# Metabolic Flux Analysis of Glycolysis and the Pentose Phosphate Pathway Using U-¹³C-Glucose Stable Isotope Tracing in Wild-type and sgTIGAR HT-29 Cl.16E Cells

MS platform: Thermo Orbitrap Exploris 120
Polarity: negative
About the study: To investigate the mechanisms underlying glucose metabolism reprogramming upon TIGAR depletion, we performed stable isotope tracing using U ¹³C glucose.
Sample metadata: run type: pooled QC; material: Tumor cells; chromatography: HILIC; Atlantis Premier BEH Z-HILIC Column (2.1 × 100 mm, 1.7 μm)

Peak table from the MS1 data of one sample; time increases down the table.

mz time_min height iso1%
415.1076 3.25 9.8e4 18
393.1130 3.25 7.3e4 28
694.1648 3.25 5.2e4 42
639.1223 3.25 4.6e4 -
606.0748 3.25 3.8e4 22
500.0272 3.25 3.1e4 -
743.1213 3.25 3.0e4 26
442.0685 3.26 1.1e5 -
557.1195 3.26 8.8e4 -
475.1162 3.26 8.1e4 32
420.0739 3.26 4.5e4 -
595.0878 3.26 3.8e4 22
655.0980 3.26 3.8e4 28
555.0691 3.26 2.9e4 -
524.0716 3.27 6.6e4 -
776.1676 3.27 3.5e4 -
533.0749 3.27 2.9e4 33
502.0770 3.29 4.8e4 -
518.0531 3.29 2.9e4 -
503.1002 3.31 5.4e4 -
421.0962 3.31 5.1e4 -
612.0644 3.31 3.4e4 -
585.1058 3.31 3.4e4 -
530.0610 3.32 6.9e4 -
424.0133 3.32 5.2e4 -
451.0324 3.32 4.3e4 -
546.0344 3.32 3.4e4 -
569.1100 3.33 6.4e4 -
485.0452 3.33 5.7e4 24
607.0669 3.33 5.4e4 30
810.1187 3.33 3.4e4 56
712.1446 3.33 9.0e4 -
525.0634 3.33 7.1e4 -
506.0562 3.33 5.0e4 -
931.1770 3.33 4.9e4 -
466.1152 3.33 4.2e4 -
646.1138 3.33 3.4e4 -
947.1524 3.33 3.3e4 95
409.1050 3.33 2.9e4 -
644.1368 3.34 2.5e5 35
443.0602 3.34 2.3e5 22
630.1420 3.34 2.1e5 33
690.1627 3.34 1.9e5 33
1030.2446 3.34 1.6e5 54
564.1834 3.34 1.6e5 46
463.0634 3.34 1.5e5 22
833.1962 3.34 1.4e5 38
706.1360 3.34 1.4e5 38
443.1307 3.34 1.4e5 26
666.1185 3.34 1.3e5 30
682.0925 3.34 1.2e5 36
490.0824 3.34 1.2e5 -
849.1746 3.34 1.1e5 41
660.1110 3.34 9.5e4 37
652.1250 3.34 9.1e4 33
693.1372 3.34 8.4e4 32
909.1921 3.34 8.3e4 45
687.1291 3.34 7.8e4 21
843.1629 3.34 7.8e4 32
709.1105 3.34 7.7e4 30
863.1648 3.34 7.7e4 55
885.1476 3.34 7.5e4 53
487.1083 3.34 7.2e4 23
599.1323 3.34 6.9e4 41
871.2298 3.34 6.0e4 42
481.0886 3.34 6.0e4 20
479.0375 3.34 5.6e4 19
702.0941 3.34 5.6e4 58
487.0935 3.34 5.3e4 -
855.1765 3.34 5.2e4 33
896.1912 3.34 5.1e4 37
668.1680 3.34 4.9e4 50
1036.2510 3.34 4.8e4 54
504.2633 3.34 4.6e4 28
620.1160 3.34 4.6e4 -
580.1605 3.34 4.4e4 -
437.0518 3.34 4.0e4 -
722.1075 3.34 3.9e4 -
1046.2241 3.34 3.9e4 72
802.1894 3.34 3.8e4 68
745.0893 3.34 3.7e4 -
454.0345 3.34 3.3e4 -
598.1337 3.34 3.2e4 -
825.2011 3.34 3.1e4 63
925.1662 3.34 3.1e4 -
715.1190 3.34 3.0e4 -
744.0922 3.34 3.0e4 -
441.0812 3.35 2.4e5 23
805.2049 3.35 2.2e5 39
847.1921 3.35 2.2e5 45
1014.2686 3.35 2.1e5 53
671.1556 3.35 1.7e5 33
602.1515 3.35 1.5e5 36
893.2165 3.35 1.2e5 47
767.2388 3.35 1.1e5 57
874.2097 3.35 1.1e5 44
1008.2576 3.35 1.1e5 63
869.1728 3.35 1.1e5 37
501.6651 3.35 9.8e4 49
576.1396 3.35 9.2e4 29
621.1139 3.35 7.8e4 44
484.0741 3.35 7.7e4 -
729.1151 3.35 7.3e4 36
457.0555 3.35 7.3e4 26
417.0600 3.35 6.7e4 38
459.1082 3.35 6.4e4 -
970.2936 3.35 6.2e4 64
779.1959 3.35 5.9e4 36
890.1836 3.35 5.9e4 -
783.2161 3.35 5.1e4 46
986.2711 3.35 5.0e4 47
932.1728 3.35 4.8e4 50
622.1425 3.35 4.8e4 41
526.0606 3.35 4.7e4 31
643.0932 3.35 4.7e4 30
801.1887 3.35 4.5e4 -
905.1502 3.35 4.4e4 86
640.1083 3.35 4.2e4 -
1028.2555 3.35 4.1e4 67
503.9593 3.35 3.5e4 -
928.1390 3.35 3.4e4 47
821.1773 3.35 3.4e4 -
824.1715 3.35 3.3e4 -
1004.2468 3.35 3.1e4 97
503.0813 3.35 3.0e4 -
859.1448 3.35 3.0e4 75
465.1126 3.36 1.2e5 -
728.1168 3.36 7.5e4 -
912.1658 3.36 5.6e4 33
915.2003 3.36 4.7e4 -
684.1432 3.36 4.3e4 -
982.2524 3.36 3.8e4 -
499.0403 3.36 3.0e4 -
975.2198 3.36 2.8e4 58
500.6573 3.37 7.3e4 40
772.1648 3.37 6.0e4 38
688.1005 3.37 4.3e4 -
512.0637 3.37 4.3e4 -
794.1453 3.37 3.5e4 -
713.1468 3.37 2.9e4 -
509.0892 3.37 1.8e5 24
591.0929 3.37 1.1e5 23
585.0801 3.37 3.9e4 -
788.1383 3.37 3.8e4 53
651.1018 3.37 3.7e4 -
734.1285 3.37 3.6e4 37
667.0806 3.37 3.6e4 -
442.0399 3.37 3.5e4 -
487.6492 3.37 3.5e4 -
503.0716 3.37 2.9e4 -
448.0576 3.38 1.5e5 18
530.0609 3.38 9.0e4 17
508.0666 3.38 5.6e4 27
426.0630 3.38 5.1e4 37
673.0966 3.38 4.8e4 34
464.0323 3.38 4.7e4 -
567.0483 3.38 3.8e4 -
612.0649 3.38 3.7e4 -
524.0429 3.38 3.2e4 -
689.0705 3.38 3.2e4 -
424.0134 3.39 6.4e4 -
506.0168 3.39 3.9e4 -
399.9686 3.40 2.9e4 -
413.8991 3.42 3.2e4 -
560.5911 3.43 1.5e5 -
502.6327 3.43 1.5e5 -
810.3971 3.43 1.5e5 -
812.3942 3.43 1.4e5 -
562.5883 3.43 1.2e5 -
574.5681 3.43 1.1e5 -
808.4007 3.43 1.1e5 -
504.6297 3.43 1.0e5 -
558.5939 3.43 1.0e5 -
814.3911 3.43 9.1e4 -
444.6738 3.43 8.4e4 -
442.6767 3.43 7.6e4 -
794.4238 3.43 7.5e4 -
564.5854 3.43 7.1e4 -
796.4206 3.43 6.6e4 -
446.6709 3.43 5.6e4 -
634.5244 3.43 5.5e4 -
806.4054 3.43 5.3e4 -
792.4278 3.43 5.0e4 -
636.5213 3.43 4.9e4 -
798.4188 3.43 4.1e4 -
752.4386 3.43 3.8e4 -
618.5502 3.43 3.7e4 -
692.4839 3.43 3.7e4 -
620.5472 3.43 3.6e4 -
632.5278 3.43 3.3e4 -
984.2736 3.43 3.2e4 -
650.4983 3.43 3.1e4 -
955.4951 3.43 3.1e4 -
429.0795 3.43 2.9e4 -
556.5974 3.43 2.9e4 -
696.4770 3.43 2.8e4 -
576.5652 3.44 1.7e5 -
578.5624 3.44 1.6e5 -
518.6066 3.44 1.3e5 -
500.6355 3.44 1.2e5 -
826.3709 3.44 1.2e5 -
520.6037 3.44 1.2e5 -
828.3676 3.44 1.1e5 -
516.6092 3.44 1.1e5 -
507.0559 3.44 1.1e5 -
592.5392 3.44 9.7e4 -
824.3741 3.44 9.2e4 -
580.5593 3.44 9.0e4 -
594.5361 3.44 8.6e4 -
830.3644 3.44 7.8e4 -
460.6479 3.44 7.6e4 -
590.5423 3.44 6.8e4 -
458.6508 3.44 6.1e4 -
522.6008 3.44 6.0e4 -
534.5805 3.44 5.6e4 -
842.3441 3.44 5.6e4 -
844.3402 3.44 5.5e4 -
506.6267 3.44 5.4e4 -
694.4802 3.44 5.4e4 -
822.3783 3.44 5.4e4 -
393.1008 3.44 5.4e4 -
536.5776 3.44 4.9e4 -
462.6450 3.44 4.9e4 -
596.5329 3.44 4.7e4 -
816.3887 3.44 4.6e4 -
532.5835 3.44 4.6e4 -
832.3608 3.44 4.1e4 -
1002.2433 3.44 4.0e4 -
638.5180 3.44 3.9e4 -
498.6388 3.44 3.9e4 -
504.2634 3.44 3.8e4 -
710.4540 3.44 3.6e4 -
476.6219 3.44 3.6e4 -
514.6123 3.44 3.5e4 -
986.2703 3.44 3.5e4 -
1044.2292 3.44 3.5e4 -
572.5714 3.44 3.3e4 -
1004.2412 3.44 3.3e4 -
652.4945 3.44 3.3e4 -
582.5566 3.44 3.2e4 -
474.6248 3.44 3.2e4 -
988.2659 3.44 3.1e4 -
1046.2259 3.44 3.1e4 -
846.3378 3.44 3.0e4 -
555.1548 3.44 1.3e5 -
695.9979 3.46 1.3e5 -
836.6741 3.46 1.1e5 104
693.3351 3.46 8.8e4 40
944.0114 3.46 8.1e4 -
838.5042 3.46 7.7e4 142
835.3425 3.46 6.5e4 -
872.6747 3.46 6.4e4 -
980.0122 3.46 6.2e4 -
498.3244 3.46 5.3e4 -
676.9984 3.46 4.3e4 -
1049.3531 3.46 3.9e4 -
982.0088 3.46 3.9e4 -
659.3314 3.46 3.8e4 -
926.3442 3.46 3.7e4 -
678.9963 3.46 3.7e4 -
944.6774 3.46 3.6e4 -
766.0031 3.46 3.6e4 -
977.3537 3.46 3.6e4 -
841.3339 3.46 3.5e4 -
588.6603 3.46 3.3e4 -
427.6534 3.46 3.3e4 -
677.6645 3.46 3.3e4 -
460.9918 3.46 3.2e4 -
890.5083 3.46 3.1e4 -
838.0051 3.47 2.2e5 49
836.0082 3.47 1.5e5 75
695.3321 3.47 1.3e5 -
838.6709 3.47 1.2e5 89
697.3297 3.47 7.6e4 -
874.0063 3.47 7.2e4 -
462.9889 3.47 7.1e4 -
785.0023 3.47 5.8e4 -
839.5022 3.47 5.7e4 -
500.3215 3.47 5.1e4 -
979.3471 3.47 5.1e4 -
872.0092 3.47 5.1e4 -
697.9957 3.47 4.8e4 -
945.5084 3.47 4.7e4 63
875.3376 3.47 4.7e4 -
871.3438 3.47 4.6e4 -
731.9990 3.47 4.4e4 -
464.9851 3.47 4.4e4 39
409.9856 3.47 4.2e4 -
834.0112 3.47 4.1e4 -
463.9872 3.47 4.1e4 -
461.9903 3.47 3.7e4 -
551.3277 3.47 3.4e4 -
659.9968 3.47 3.3e4 -
729.3366 3.47 3.2e4 -
801.3385 3.47 3.2e4 -
517.3236 3.47 3.2e4 -
605.6619 3.47 3.1e4 -
694.6665 3.48 1.2e5 -
836.5075 3.48 6.6e4 -
980.6780 3.48 6.1e4 -
942.0142 3.48 5.8e4 80
498.9901 3.48 5.7e4 -
978.0153 3.48 5.6e4 34
499.6559 3.48 5.5e4 -
840.6676 3.48 4.8e4 -
944.5102 3.48 4.5e4 -
552.6593 3.48 4.2e4 -
835.5093 3.48 3.7e4 -
765.3374 3.48 3.6e4 -
553.3248 3.48 3.5e4 -
876.0033 3.48 3.4e4 -
802.0038 3.48 3.4e4 -
927.0099 3.48 3.3e4 -
841.9993 3.48 3.2e4 -
692.0037 3.48 3.0e4 39
694.9945 3.48 3.0e4 -
642.3291 3.48 2.9e4 -
698.6625 3.48 2.9e4 -
1017.3434 3.48 2.8e4 -
694.0008 3.49 1.2e5 -
837.5059 3.49 7.4e4 -
873.3405 3.49 6.5e4 -
783.0048 3.49 5.1e4 67
515.9921 3.49 5.0e4 -
891.0078 3.49 3.6e4 -
1016.0136 3.49 3.6e4 -
641.6631 3.49 3.4e4 -
428.3192 3.49 3.3e4 -
696.6640 3.49 1.0e5 -
692.6694 3.49 6.1e4 38
730.0019 3.49 5.7e4 -
978.6810 3.49 5.2e4 -
947.0040 3.49 5.0e4 -
497.6587 3.49 4.3e4 -
834.6769 3.49 4.1e4 119
489.4905 3.49 3.6e4 -
768.0002 3.49 2.8e4 -
945.0083 3.50 5.8e4 -
942.5138 3.50 4.0e4 -
676.3328 3.50 3.6e4 -
766.6688 3.50 3.4e4 -
490.4892 3.50 3.2e4 -
1016.6783 3.50 3.1e4 -
890.0095 3.50 3.1e4 -
623.9955 3.50 3.0e4 -
640.3320 3.50 2.9e4 -
930.2616 3.50 2.8e4 92
840.0024 3.51 1.2e5 -
874.6721 3.51 5.2e4 -
943.5120 3.51 4.7e4 -
783.6707 3.51 4.4e4 76
927.6756 3.51 3.5e4 -
870.6777 3.51 3.5e4 -
678.3302 3.51 3.3e4 -
802.6701 3.51 2.8e4 -
946.0079 3.52 6.1e4 -
517.9892 3.52 4.2e4 -
658.6651 3.52 3.5e4 -
551.9935 3.52 3.5e4 -
516.6578 3.52 2.9e4 -
837.7499 3.54 3.3e4 115
785.6678 3.54 3.2e4 79
925.6782 3.54 3.0e4 46
839.6620 3.54 4.3e4 -
840.4997 3.54 3.1e4 159
838.3299 3.57 4.2e4 -
696.9858 3.57 3.8e4 -
481.9763 3.58 6.3e4 -
695.6578 3.58 3.5e4 -
874.3316 3.58 3.0e4 -
840.3243 3.58 2.9e4 -
696.3214 3.59 3.4e4 -
697.6504 3.59 3.2e4 -
446.9704 3.59 4.4e4 -
422.0873 3.59 3.9e4 -
470.0824 3.60 2.5e5 -
507.0555 3.60 1.4e5 39
440.1456 3.60 9.7e4 -
555.1545 3.60 7.7e4 -
506.0590 3.60 6.9e4 -
549.0563 3.60 6.6e4 -
545.1158 3.60 5.2e4 -
659.1286 3.60 3.1e4 -
554.1578 3.60 2.9e4 -
469.0856 3.60 2.8e4 -
504.2633 3.61 5.3e4 -
548.0596 3.61 3.3e4 -
500.6350 3.62 1.4e5 -
444.6735 3.62 9.7e4 -
442.6762 3.62 9.0e4 -
506.6263 3.62 7.2e4 -
620.5465 3.62 6.3e4 -
798.4189 3.62 5.7e4 -
986.2708 3.62 5.6e4 -
750.4423 3.62 4.9e4 -
1046.2262 3.62 4.6e4 -
988.2659 3.62 4.4e4 -
818.3853 3.62 3.8e4 -
868.3589 3.62 3.7e4 62
440.6795 3.62 3.7e4 -
